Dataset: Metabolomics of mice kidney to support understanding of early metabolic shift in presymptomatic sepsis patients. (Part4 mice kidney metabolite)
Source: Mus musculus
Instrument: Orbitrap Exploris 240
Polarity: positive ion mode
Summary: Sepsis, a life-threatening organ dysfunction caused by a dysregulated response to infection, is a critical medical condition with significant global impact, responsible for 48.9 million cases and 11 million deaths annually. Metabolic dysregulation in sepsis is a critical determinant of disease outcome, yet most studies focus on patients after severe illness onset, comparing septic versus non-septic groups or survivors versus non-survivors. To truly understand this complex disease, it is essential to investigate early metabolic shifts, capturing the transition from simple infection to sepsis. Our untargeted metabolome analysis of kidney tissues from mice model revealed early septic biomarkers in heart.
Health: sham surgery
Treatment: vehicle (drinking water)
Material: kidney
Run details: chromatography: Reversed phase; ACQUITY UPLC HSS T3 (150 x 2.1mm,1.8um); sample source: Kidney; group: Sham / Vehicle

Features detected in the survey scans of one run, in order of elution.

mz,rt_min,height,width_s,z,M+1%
268.227,9.30,9.4e5,4,-,-
791.033,9.30,8.9e5,10,-,-
191.179,9.30,8.3e5,4,-,-
887.727,9.30,7.9e5,7,-,-
836.805,9.30,6.1e5,8,-,-
789.538,9.30,6.0e5,7,-,-
946.575,9.30,5.6e5,8,-,-
835.160,9.30,5.1e5,11,-,-
676.651,9.30,5.1e5,4,-,-
749.085,9.30,4.9e5,5,-,-
838.621,9.30,4.8e5,4,-,-
714.130,9.30,4.6e5,7,-,-
751.663,9.30,3.7e5,5,-,-
945.309,9.31,1.1e6,9,-,-
834.686,9.31,5.3e5,10,-,-
946.643,9.31,4.8e5,9,-,-
836.921,9.31,4.0e5,5,-,-
793.919,9.31,3.8e5,6,-,-
838.859,9.31,3.7e5,6,-,-
835.685,9.32,1.1e6,9,-,-
373.306,9.32,5.6e5,3,-,-
710.232,9.32,4.5e5,7,-,-
791.589,9.33,3.2e5,5,-,-
504.320,9.34,3.2e6,4,1,24
531.258,9.34,7.0e5,3,-,-
429.319,9.34,5.9e5,4,-,-
785.482,9.34,3.4e5,6,-,-
750.768,9.34,3.3e5,7,-,-
791.478,9.34,2.9e5,5,-,-
749.035,9.35,3.5e5,5,-,-
387.274,9.36,5.0e5,9,-,-
542.324,9.38,4.5e5,4,-,-
247.227,9.39,4.2e5,5,-,-
548.347,9.41,1.6e6,5,1,30
546.283,9.41,3.3e5,3,-,-
427.267,9.42,3.0e6,7,1,24
422.311,9.42,1.8e6,5,1,20
405.285,9.42,7.1e5,5,-,-
271.190,9.43,4.4e5,3,-,-
344.226,9.43,3.9e5,7,-,-
397.272,9.44,1.8e6,11,1,27
376.342,9.45,3.4e6,10,1,21
341.305,9.45,3.2e6,10,1,23
739.607,9.45,6.4e5,8,1,64
267.268,9.45,3.3e5,11,-,-
371.327,9.46,1.2e6,4,1,21
390.358,9.46,4.5e5,11,-,-
697.433,9.46,3.7e5,6,2,106
512.416,9.47,2.9e6,4,1,30
592.373,9.47,1.4e6,3,1,34
383.304,9.47,5.3e5,11,-,-
675.921,9.47,4.4e5,4,2,61
615.456,9.47,2.8e5,15,2,78
653.406,9.48,7.9e5,6,2,83
631.393,9.50,1.0e6,5,2,75
609.380,9.51,1.4e6,7,2,68
587.367,9.53,1.6e6,8,2,70
556.442,9.53,1.5e6,4,1,30
636.399,9.53,1.2e6,3,1,31
565.354,9.54,1.9e6,8,2,64
258.243,9.54,8.0e5,7,-,-
616.462,9.54,2.8e5,5,-,-
247.227,9.55,2.6e6,3,1,14
403.233,9.55,2.0e6,4,1,23
107.070,9.55,1.1e6,5,-,-
425.215,9.55,1.1e6,4,1,25
329.160,9.55,7.8e5,4,1,18
572.437,9.55,3.1e5,4,-,-
543.340,9.56,2.0e6,9,2,66
528.411,9.56,3.3e5,4,-,-
269.209,9.56,3.1e5,5,-,-
521.327,9.57,2.0e6,9,2,63
680.426,9.57,8.1e5,4,1,33
600.468,9.57,6.5e5,4,1,38
440.358,9.57,5.5e5,4,-,-
484.385,9.57,4.3e5,4,-,-
499.314,9.58,1.9e6,9,2,55
291.253,9.58,1.4e6,4,1,16
396.332,9.58,6.6e5,3,-,-
335.279,9.58,5.9e5,3,-,-
308.280,9.58,5.3e5,4,-,-
352.306,9.58,4.9e5,4,-,-
494.324,9.58,4.6e5,4,-,-
433.275,9.58,3.5e5,9,2,76
284.331,9.59,6.4e5,5,-,-
477.301,9.60,1.5e6,9,2,55
936.568,9.60,5.0e5,8,1,49
724.451,9.60,3.9e5,4,1,50
285.206,9.62,1.3e6,4,1,17
330.337,9.62,6.1e5,4,-,-
325.199,9.63,2.3e6,4,1,20
455.288,9.63,9.3e5,9,2,59
892.543,9.63,6.9e5,9,1,57
341.173,9.63,3.1e5,4,-,-
848.516,9.64,9.7e5,9,1,58
804.490,9.66,1.2e6,9,1,51
422.311,9.66,9.9e5,5,1,27
405.285,9.66,7.6e5,5,1,26
375.290,9.66,3.8e5,4,2,40
427.267,9.67,2.9e6,5,1,23
